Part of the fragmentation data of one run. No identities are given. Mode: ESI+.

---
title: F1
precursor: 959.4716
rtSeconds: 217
peakList:
  183.1490: 243
  184.1504: 74
  189.1238: 91
  211.1425: 308
  212.1534: 44
  286.1749: 1000
  286.2232: 49
  287.1802: 100
  310.2158: 43
  385.2397: 46
  672.3214: 42
  701.4424: 30
  708.3466: 31
  763.1019: 33
  788.3594: 54
  788.6135: 36
  830.6307: 38
  858.6448: 66
  858.8942: 112
  859.1471: 40

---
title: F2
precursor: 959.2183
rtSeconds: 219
peakList:
  84.0394: 77
  102.0581: 62
  143.1186: 81
  157.0975: 53
  183.1543: 212
  189.1221: 61
  211.1440: 202
  212.1456: 57
  217.0802: 87
  251.1580: 46
  256.1619: 49
  286.1754: 1000
  287.1764: 182
  288.1769: 52
  385.2407: 52
  504.7583: 52
  533.1781: 73
  534.0773: 51
  752.3592: 50
  773.4981: 63
  787.6014: 47
  797.4297: 54
  831.1187: 55
  831.6083: 48
  858.8915: 76
  914.0952: 54
  930.9183: 46
  932.9164: 51

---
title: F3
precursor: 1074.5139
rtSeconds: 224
peakList:
  133.0568: 52
  157.0432: 64
  172.0834: 52
  183.1490: 295
  197.1256: 50
  211.1427: 213
  212.1461: 52
  286.1752: 1000
  287.1768: 140
  337.1010: 52
  385.2493: 73
  584.9080: 63
  594.2805: 51
  688.6685: 51
  774.6650: 105
  776.6270: 62
  851.6004: 52
  891.4277: 58
  902.7421: 78
  908.9386: 83
  909.0688: 54
  931.7885: 50
  935.1111: 51
  940.0995: 108
  940.1990: 55
  978.8020: 85
  979.1447: 142
  980.4705: 78

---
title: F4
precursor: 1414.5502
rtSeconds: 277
peakList:
  183.1479: 1000
  185.1628: 255
  211.1435: 427
  213.1588: 522
  226.1189: 353
  310.2112: 856
  354.1765: 344
  355.1795: 129
  395.3008: 353
  423.2955: 539
  424.2946: 118
  425.2455: 118
  426.2309: 136
  436.2589: 105
  453.2438: 292
  552.3198: 322
  553.3160: 153
  572.3255: 107
  636.3605: 101
  862.4824: 164
  974.5988: 106
  1143.6608: 133
  1308.7430: 141
  1361.0305: 115
  1361.5077: 190
  1361.7700: 191
  1362.0117: 114
  1414.5540: 425

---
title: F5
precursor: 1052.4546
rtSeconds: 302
peakList:
  115.0895: 173
  136.0749: 243
  169.0970: 172
  183.1475: 627
  197.1266: 312
  198.1222: 183
  211.1443: 463
  217.1337: 199
  226.1155: 1000
  227.1169: 216
  257.1244: 177
  323.1711: 274
  324.2270: 182
  326.1824: 160
  327.1634: 230
  340.1627: 147
  354.1756: 330
  410.2415: 265
  413.7413: 156
  426.2372: 154
  436.2524: 280
  453.2460: 235
  474.2665: 155
  511.3038: 154
  566.3283: 149
  624.3763: 153
  889.5378: 155
  890.0139: 160

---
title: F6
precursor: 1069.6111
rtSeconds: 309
peakList:
  183.1490: 646
  198.1227: 265
  203.1216: 171
  211.1440: 528
  226.1163: 1000
  282.1736: 191
  294.1820: 221
  323.1677: 353
  327.1625: 477
  354.1725: 302
  426.2336: 171
  436.2520: 509
  438.3214: 170
  448.2370: 180
  470.2453: 216
  484.7876: 190
  493.2752: 163
  507.2268: 203
  511.2809: 320
  598.3087: 160
  624.3735: 386
  631.3726: 179
  640.3772: 244
  729.4035: 170
  784.9406: 165
  946.5430: 163
  1015.8170: 169
  1059.6146: 220

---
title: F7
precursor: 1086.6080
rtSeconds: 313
peakList:
  101.0727: 184
  169.1339: 157
  183.1474: 547
  198.1238: 216
  211.1425: 326
  226.1177: 1000
  227.1222: 155
  228.1352: 185
  230.1111: 158
  268.1294: 213
  286.1393: 389
  323.1694: 448
  327.1676: 211
  342.1818: 152
  354.1762: 281
  371.2262: 149
  381.2095: 325
  399.2233: 401
  436.2534: 335
  453.2422: 285
  470.2393: 161
  511.2834: 327
  552.3106: 156
  624.3703: 291
  697.3730: 273
  946.5359: 185
  1059.6165: 152
  1060.6049: 177

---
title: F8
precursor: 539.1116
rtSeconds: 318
peakList:
  104.1102: 114
  132.9290: 59
  149.0175: 59
  184.0715: 60
  217.0059: 60
  267.1309: 59
  274.9360: 92
  275.1183: 67
  304.9052: 73
  325.6830: 71
  350.0515: 65
  374.4507: 73
  407.0116: 90
  408.0855: 61
  411.4862: 84
  413.0818: 70
  422.1086: 91
  435.1468: 62
  440.4882: 78
  441.1034: 102
  452.0711: 82
  480.0922: 220
  481.1070: 128
  482.0971: 92
  483.1038: 59
  515.0309: 60
  537.1120: 90
  539.1122: 1000

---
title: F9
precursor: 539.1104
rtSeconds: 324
peakList:
  93.0721: 69
  184.0755: 110
  244.8702: 51
  247.0541: 50
  277.9533: 53
  289.0333: 52
  311.9577: 53
  336.0173: 48
  346.0180: 69
  352.8860: 67
  383.1024: 51
  393.0543: 49
  402.1930: 55
  405.4926: 61
  409.9611: 73
  410.0069: 48
  429.9815: 55
  450.0947: 69
  452.0951: 55
  454.0943: 68
  466.4714: 51
  470.9879: 51
  474.9944: 53
  480.1158: 88
  482.7811: 50
  491.0846: 54
  511.1313: 61
  539.1127: 1000

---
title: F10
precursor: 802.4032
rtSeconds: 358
peakList:
  95.0862: 82
  140.0693: 87
  149.0206: 54
  152.0696: 156
  170.0791: 83
  170.8575: 56
  170.9040: 59
  183.1089: 57
  188.0938: 84
  220.0382: 228
  268.2715: 69
  289.1002: 56
  299.0955: 65
  325.0534: 52
  337.2745: 1000
  338.2760: 237
  446.0566: 57
  460.2848: 54
  538.2969: 278
  539.2962: 141
  556.3018: 728
  557.3047: 189
  586.3176: 136
  604.3286: 56
  605.3177: 52
  712.9573: 60
  766.3589: 84
  802.4033: 83

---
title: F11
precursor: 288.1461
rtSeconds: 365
peakList:
  84.9609: 70
  112.9895: 48
  117.0709: 44
  119.0196: 57
  127.0333: 46
  130.0643: 52
  146.0883: 53
  169.1594: 43
  178.9774: 41
  182.0955: 49
  185.8585: 42
  188.1435: 56
  199.0609: 43
  211.0999: 155
  226.2482: 41
  229.1099: 327
  231.0536: 45
  231.1142: 60
  247.1195: 830
  247.2252: 52
  248.1248: 70
  252.1238: 45
  265.0736: 49
  265.1307: 1000
  266.1325: 54
  272.1676: 49
  283.1435: 167
  288.1497: 56

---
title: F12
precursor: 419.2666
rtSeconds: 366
peakList:
  211.1007: 145
  229.1106: 224
  247.1209: 786
  248.1249: 77
  265.1314: 1000
  266.1358: 149
  283.1416: 126
  401.2595: 30
  419.2685: 39

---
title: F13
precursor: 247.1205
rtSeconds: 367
peakList:
  89.9671: 68
  96.9381: 66
  115.0061: 62
  123.0131: 57
  128.9842: 56
  141.1174: 85
  199.0661: 78
  199.1118: 65
  203.1372: 69
  208.9821: 64
  211.1009: 351
  229.0776: 63
  229.1084: 397
  230.1262: 93
  231.1445: 65
  235.1168: 63
  247.1222: 1000

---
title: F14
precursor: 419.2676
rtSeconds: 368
peakList:
  151.9959: 37
  211.1003: 164
  229.1106: 209
  230.1094: 33
  247.1203: 771
  248.1230: 81
  265.1316: 1000
  266.1360: 92
  267.1309: 32
  283.1412: 96
  401.2611: 40

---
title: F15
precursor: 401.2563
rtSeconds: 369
peakList:
  133.0629: 50
  174.1370: 52
  177.0178: 41
  181.0382: 48
  193.0737: 45
  211.0999: 138
  229.1143: 63
  230.1103: 69
  241.9373: 55
  242.0998: 57
  245.1084: 69
  247.0831: 62
  247.1225: 509
  248.1231: 150
  250.1609: 51
  255.8811: 43
  265.1310: 1000
  266.1415: 77
  281.0682: 56
  283.1335: 62
  289.1564: 62
  309.1823: 52
  313.1244: 46
  345.2142: 44
  357.2270: 53
  358.2001: 41
  359.0488: 58
  381.0797: 48

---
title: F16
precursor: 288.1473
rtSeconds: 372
peakList:
  109.0660: 47
  127.0391: 79
  128.9152: 38
  135.0969: 41
  167.0255: 48
  174.8961: 44
  175.0597: 41
  176.9825: 54
  178.0346: 40
  179.0125: 43
  182.9853: 45
  184.1005: 51
  186.9732: 53
  194.9481: 38
  201.0520: 46
  206.8805: 40
  229.1104: 135
  235.0923: 55
  242.1911: 40
  247.1182: 562
  247.2143: 43
  249.1570: 101
  259.8015: 55
  265.1321: 1000
  266.1284: 64
  283.1393: 77

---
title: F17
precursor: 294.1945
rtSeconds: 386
peakList:
  98.9758: 70
  100.9898: 40
  108.9959: 64
  121.0935: 63
  131.0018: 302
  137.0073: 48
  149.0121: 395
  153.0077: 95
  167.0217: 416
  177.1623: 49
  185.0317: 49
  186.0312: 41
  203.1000: 45
  203.1458: 69
  219.1854: 58
  223.0467: 201
  223.0940: 53
  231.0855: 55
  234.9608: 44
  239.1308: 379
  252.1154: 40
  257.1033: 41
  257.1369: 265
  258.1445: 128
  273.1373: 103
  275.1534: 1000
  276.1550: 49
  277.1581: 72

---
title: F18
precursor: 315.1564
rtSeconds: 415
peakList:
  71.9411: 39
  95.0120: 43
  105.0367: 81
  106.0387: 34
  121.1029: 36
  126.9707: 33
  136.9516: 47
  141.9808: 34
  151.0170: 35
  156.9767: 32
  169.9945: 31
  203.0509: 45
  219.1709: 70
  227.0310: 32
  239.1321: 246
  240.1367: 53
  243.2097: 46
  257.1427: 178
  267.7803: 40
  275.1532: 1000
  276.1553: 78
  277.1619: 40
  278.1711: 32
  291.1186: 36
  291.1481: 36
  293.1632: 479
  293.2175: 36
  294.1649: 70

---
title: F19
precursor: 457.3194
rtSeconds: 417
peakList:
  239.1315: 135
  257.1420: 203
  275.1526: 1000
  276.1574: 101
  277.1847: 56
  293.1626: 370
  294.1680: 64
  311.1751: 39

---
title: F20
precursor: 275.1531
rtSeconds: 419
peakList:
  96.0868: 18
  107.0904: 15
  111.0464: 14
  128.9882: 12
  130.9896: 12
  133.0146: 15
  146.9943: 14
  165.0043: 13
  169.0383: 14
  169.0533: 14
  175.0575: 13
  177.0410: 13
  179.0657: 13
  186.8586: 13
  191.1082: 14
  191.1295: 15
  211.1177: 12
  211.1429: 13
  233.1032: 13
  239.1304: 196
  240.1336: 27
  257.1421: 238
  258.1476: 31
  259.1148: 15
  275.1522: 1000

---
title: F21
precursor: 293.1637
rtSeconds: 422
peakList:
  121.0659: 30
  133.1002: 49
  239.1361: 120
  257.1409: 166
  258.1465: 44
  275.1527: 1000
  276.1559: 108
  293.1631: 290

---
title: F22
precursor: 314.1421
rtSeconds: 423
peakList:
  93.0693: 47
  105.0441: 74
  119.0853: 48
  121.1018: 48
  125.9656: 45
  128.9913: 43
  140.0372: 44
  142.0066: 46
  146.9969: 41
  149.0594: 63
  153.0018: 51
  174.9894: 83
  189.0773: 42
  190.0156: 66
  209.0341: 39
  239.1316: 133
  240.1321: 45
  252.0876: 49
  257.1432: 168
  271.1025: 90
  275.1534: 1000
  276.1597: 80
  277.1551: 57
  293.1641: 270
  294.1685: 87
  299.1715: 41
  309.1260: 56
  311.1729: 114

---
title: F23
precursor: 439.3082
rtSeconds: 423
peakList:
  180.0927: 34
  182.9794: 31
  189.0155: 32
  201.1831: 37
  239.1298: 108
  240.1333: 32
  257.1459: 55
  258.1420: 41
  264.2681: 33
  269.0393: 31
  270.8616: 35
  275.1532: 1000
  276.1526: 195
  277.1507: 48
  293.1606: 329
  294.1647: 67
  331.1355: 41
  357.2214: 31
  437.1963: 33

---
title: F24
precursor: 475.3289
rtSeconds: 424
peakList:
  91.0548: 39
  121.0658: 35
  154.9450: 44
  163.0233: 41
  168.9929: 41
  217.0844: 49
  239.1355: 75
  257.1440: 209
  258.1465: 68
  275.1525: 1000
  275.2181: 60
  276.1547: 161
  277.1580: 57
  277.1819: 53
  293.1610: 456
  294.1735: 55
  296.0308: 40
  311.1747: 84
  319.2301: 32
  371.2073: 47
  405.1053: 32
  412.9984: 38
  421.2089: 33
  429.0256: 32
  451.0448: 37

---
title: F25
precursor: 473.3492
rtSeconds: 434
peakList:
  95.0846: 110
  112.0289: 255
  131.0003: 231
  131.0245: 48
  149.0127: 241
  167.0240: 245
  211.2028: 85
  217.1257: 411
  218.1303: 139
  223.0489: 600
  226.1262: 87
  267.1611: 326
  268.1699: 84
  285.1736: 302
  285.2410: 128
  286.1743: 65
  303.1855: 1000
  304.1935: 168
  321.1967: 271
  322.2274: 402
  322.7282: 173
  323.2314: 57
  359.2098: 701
  360.2144: 134
  363.2093: 50
  377.2208: 473
  378.2234: 96
  473.3438: 56

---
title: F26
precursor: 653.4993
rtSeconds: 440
peakList:
  178.1727: 46
  194.1141: 118
  290.1081: 41
  303.1893: 78
  315.1606: 123
  316.1699: 45
  321.1825: 40
  325.2352: 1000
  326.1706: 64
  326.2346: 224
  329.9614: 52
  331.2275: 41
  333.1765: 65
  337.0989: 84
  338.1897: 71
  347.7369: 46
  348.2310: 56
  351.2509: 678
  352.2503: 78
  355.2211: 47
  359.2459: 44
  507.3412: 45
  530.0103: 45
  542.8591: 44
  579.3695: 46
  585.3172: 43
  616.0342: 56
  622.0257: 62

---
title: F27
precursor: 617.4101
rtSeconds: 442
peakList:
  121.1019: 80
  151.0069: 79
  207.1136: 99
  274.0967: 82
  277.1154: 74
  303.1850: 215
  311.1149: 78
  311.1922: 76
  315.1614: 1000
  316.1682: 108
  321.2421: 110
  333.1750: 662
  334.1737: 182
  335.1925: 122
  337.1039: 80
  339.2252: 79
  344.7443: 96
  356.9716: 77
  357.2262: 75
  371.1446: 75
  393.9760: 144
  399.3016: 79
  453.0954: 88
  476.0013: 104
  477.9817: 96
  540.0025: 198
  558.0151: 82
  568.3715: 80

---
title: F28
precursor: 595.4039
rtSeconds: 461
peakList:
  317.1781: 798
  318.1820: 188
  335.1891: 1000
  336.1922: 120
  337.1945: 40

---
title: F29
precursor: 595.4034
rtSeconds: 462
peakList:
  317.1791: 625
  318.1844: 77
  335.1894: 1000
  336.1924: 149

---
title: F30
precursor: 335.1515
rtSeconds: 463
peakList:
  128.9838: 138
  131.0012: 187
  132.9977: 101
  140.9840: 123
  142.9821: 150
  143.0142: 97
  151.0086: 143
  152.9980: 120
  157.0165: 138
  167.0022: 194
  168.0093: 107
  170.9931: 211
  174.9918: 197
  176.9836: 139
  186.9774: 125
  186.9992: 130
  189.9825: 139
  190.9994: 147
  193.0305: 98
  199.0615: 158
  200.9708: 107
  201.0150: 113
  243.0625: 100
  245.1061: 143
  297.1339: 110
  317.1801: 1000
  318.1856: 120
  329.1221: 90

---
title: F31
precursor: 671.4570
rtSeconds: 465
peakList:
  218.0606: 36
  249.9763: 39
  255.1413: 37
  277.0013: 66
  317.1787: 1000
  318.1856: 165
  319.1949: 202
  325.8901: 40
  335.1888: 954
  336.1952: 137
  337.1076: 33
  337.2041: 683
  338.2029: 156
  338.2657: 33
  339.2163: 53
  353.1988: 74
  353.2991: 41
  355.2116: 86
  369.2861: 41
  392.7838: 32
  393.2278: 124
  393.2632: 90
  408.2166: 45
  414.1809: 38
  446.1123: 34
  483.4213: 33
  669.3267: 58
  671.4512: 92

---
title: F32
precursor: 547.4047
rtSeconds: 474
peakList:
  184.0728: 55
  293.1783: 254
  294.1794: 41
  311.1882: 1000
  312.1909: 98
  313.1898: 37
  329.2000: 708
  329.2522: 64
  330.1998: 151
  528.4828: 32

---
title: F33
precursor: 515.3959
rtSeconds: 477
peakList:
  85.1003: 46
  112.0296: 122
  131.0008: 225
  149.0121: 156
  167.0238: 213
  167.0918: 47
  168.0148: 55
  185.0368: 68
  223.0495: 496
  224.0510: 58
  231.1438: 306
  232.1378: 52
  240.1441: 57
  295.1974: 146
  313.2056: 325
  313.2738: 119
  314.2086: 101
  331.2162: 780
  332.2154: 148
  334.2144: 47
  349.2246: 164
  350.2570: 1000
  350.7614: 241
  351.2579: 83
  387.2427: 547
  388.2491: 64
  405.2519: 342
  406.2573: 58

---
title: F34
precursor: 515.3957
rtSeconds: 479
peakList:
  85.1026: 59
  112.0290: 219
  131.0013: 218
  149.0134: 132
  151.0065: 60
  167.0234: 278
  212.1333: 72
  223.0492: 669
  231.1462: 366
  240.2489: 58
  251.0437: 57
  253.1510: 57
  295.1957: 214
  296.1985: 64
  313.2039: 292
  313.2679: 244
  314.2767: 88
  316.2019: 73
  331.2160: 1000
  332.2185: 168
  350.2571: 662
  350.7586: 134
  351.2552: 78
  367.2288: 93
  387.2450: 504
  388.2453: 63
  405.2515: 301
  423.2606: 57

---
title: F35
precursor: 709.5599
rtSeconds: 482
peakList:
  184.0736: 63
  343.1987: 50
  353.2668: 1000
  354.2722: 189
  377.2671: 38
  379.2819: 920
  380.2852: 160

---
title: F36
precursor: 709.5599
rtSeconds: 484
peakList:
  184.0746: 38
  353.2650: 719
  354.2700: 182
  379.2815: 1000
  380.2862: 273

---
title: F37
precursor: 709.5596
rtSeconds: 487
peakList:
  184.0731: 67
  353.2650: 417
  354.2693: 99
  379.2824: 1000
  380.2845: 236

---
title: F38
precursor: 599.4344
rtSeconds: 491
peakList:
  184.0734: 75
  319.1949: 267
  321.1978: 40
  321.2290: 49
  337.2057: 1000
  338.2057: 226
  340.2403: 32
  355.2146: 236
  356.2223: 54

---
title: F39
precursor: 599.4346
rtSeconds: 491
peakList:
  319.1947: 215
  337.2052: 1000
  338.2089: 255
  355.2144: 168

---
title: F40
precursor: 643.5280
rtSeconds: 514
peakList:
  177.0148: 58
  184.0751: 341
  276.9367: 48
  339.2894: 122
  341.3118: 50
  355.2811: 47
  357.2314: 58
  383.1827: 58
  478.3237: 47
  509.2831: 54
  641.4197: 137
  641.9564: 151
  643.5278: 1000

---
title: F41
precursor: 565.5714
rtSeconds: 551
peakList:
  85.1052: 58
  146.1098: 42
  159.1141: 61
  161.1391: 43
  163.0173: 43
  171.1195: 42
  173.1344: 45
  184.0678: 45
  187.1572: 45
  195.0795: 54
  255.9699: 39
  257.9610: 41
  264.2642: 40
  281.2959: 180
  282.2810: 872
  283.2792: 158
  299.3062: 303
  309.3394: 96
  310.3119: 1000
  311.3130: 265
  311.6894: 38
  325.0257: 42
  327.3363: 263
  328.3430: 80
  360.0083: 39
  486.6867: 47
  563.3770: 48
  565.5728: 45

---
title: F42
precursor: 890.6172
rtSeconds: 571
peakList:
  83.0854: 62
  149.1372: 76
  165.1675: 66
  184.0658: 129
  234.0509: 242
  252.0693: 125
  308.3006: 54
  337.2809: 57
  339.2927: 54
  361.9829: 57
  506.0856: 55
  507.1234: 53
  549.4041: 59
  603.5409: 1000
  604.5417: 364
  605.5490: 103
  836.5905: 99
  837.5905: 103

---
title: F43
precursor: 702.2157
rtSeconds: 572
peakList:
  167.0545: 122
  184.0746: 1000
  185.0776: 56
  223.0635: 330
  224.0653: 67
  225.0416: 323
  266.9988: 90
  268.9985: 47
  281.0486: 139
  285.0092: 207
  286.0111: 45
  299.0623: 682
  300.0645: 98
  301.0575: 75
  303.0210: 143
  304.0275: 55
  339.2898: 45
  341.0155: 128
  355.0715: 795
  356.0695: 186
  357.0693: 97
  359.0310: 219
  360.0336: 90
  371.1019: 113
  373.0753: 77
  374.0893: 51
  429.0888: 171
  430.0843: 51

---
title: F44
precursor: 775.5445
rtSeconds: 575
peakList:
  115.0749: 73
  117.0929: 145
  184.0742: 1000
  185.0787: 125
  233.1745: 167
  266.9995: 70
  295.3240: 70
  313.2051: 144
  355.0655: 73
  387.2906: 249
  388.2897: 100
  389.2539: 223
  447.2934: 253
  504.3205: 85
  505.3306: 161
  506.3280: 100
  549.4899: 73
  558.4353: 68
  561.3524: 107
  562.3623: 73
  563.3723: 107
  564.3965: 88
  570.5131: 71
  621.4223: 144
  631.5676: 83
  633.5792: 189
  679.4601: 106
  772.4384: 72

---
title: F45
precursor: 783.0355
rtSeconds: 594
peakList:
  117.0932: 73
  135.1184: 50
  157.1223: 77
  158.1217: 43
  159.1404: 44
  175.1336: 122
  184.0721: 1000
  186.0766: 49
  198.1380: 40
  221.1466: 50
  233.1724: 60
  261.1731: 74
  300.0595: 46
  313.1990: 41
  337.2800: 60
  341.2025: 42
  417.2508: 105
  475.2895: 138
  531.3075: 57
  533.3325: 182
  534.3309: 55
  591.3672: 156
  592.3872: 52
  647.4090: 45
  649.4083: 57
  709.4666: 67
  765.5110: 94
  766.4900: 62

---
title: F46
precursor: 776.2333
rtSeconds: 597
peakList:
  149.0450: 91
  167.0548: 149
  184.0707: 118
  223.0645: 535
  224.0611: 107
  225.0403: 227
  267.0003: 149
  281.0504: 147
  285.0091: 198
  297.0822: 100
  299.0616: 949
  301.0624: 96
  303.0211: 204
  341.0157: 139
  355.0701: 1000
  356.0698: 415
  357.0670: 204
  359.0311: 296
  360.0252: 224
  361.0314: 123
  371.1006: 309
  372.1044: 153
  373.0821: 88
  417.0413: 138
  429.0905: 336
  430.0880: 157
  445.1243: 96
  447.1130: 81

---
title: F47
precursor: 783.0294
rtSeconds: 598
peakList:
  117.0878: 46
  117.1061: 108
  121.1031: 53
  124.9960: 43
  168.0516: 46
  175.1355: 46
  184.0730: 1000
  229.1061: 61
  307.0207: 42
  341.1914: 90
  358.0635: 52
  417.2467: 54
  446.1255: 44
  457.2868: 41
  475.2946: 74
  476.2735: 41
  511.3439: 43
  515.3253: 45
  533.3279: 64
  591.3790: 49
  592.3763: 64
  649.4134: 44
  707.4540: 50
  766.4993: 57
  781.2054: 83

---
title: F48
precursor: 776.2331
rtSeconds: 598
peakList:
  149.0446: 170
  167.0546: 101
  184.0739: 81
  223.0621: 499
  225.0519: 108
  267.0001: 203
  281.0519: 121
  285.0100: 388
  286.0111: 215
  297.0888: 83
  299.0669: 769
  300.0617: 136
  303.0186: 156
  341.0228: 141
  355.0685: 1000
  356.0743: 214
  357.0613: 135
  359.0273: 386
  360.0294: 107
  362.0224: 97
  371.1037: 186
  372.1041: 108
  373.0754: 144
  415.0359: 147
  429.0909: 128
  430.0943: 143
  432.0847: 104
  445.1177: 100

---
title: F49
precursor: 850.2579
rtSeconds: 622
peakList:
  167.0545: 139
  223.0624: 182
  224.0629: 55
  225.0409: 83
  229.0152: 52
  239.1003: 57
  281.0506: 124
  282.0689: 74
  285.0117: 70
  297.0780: 79
  299.0616: 359
  301.0596: 105
  337.1997: 60
  341.0218: 165
  355.0731: 1000
  355.1509: 56
  356.0727: 305
  357.0637: 263
  359.0284: 351
  360.0230: 134
  371.1020: 179
  372.1138: 63
  373.0960: 133
  429.0873: 271
  430.0897: 111
  445.1247: 240
  446.1227: 126
  451.9482: 53

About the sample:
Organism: Homo sapiens
MS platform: maXis
Sample: material: breast milk; extract: methanol-water (4:1); method: positive ESI, C18 RP-UPLC, maXis Impact, 10 uL injection; clinical group: healthy
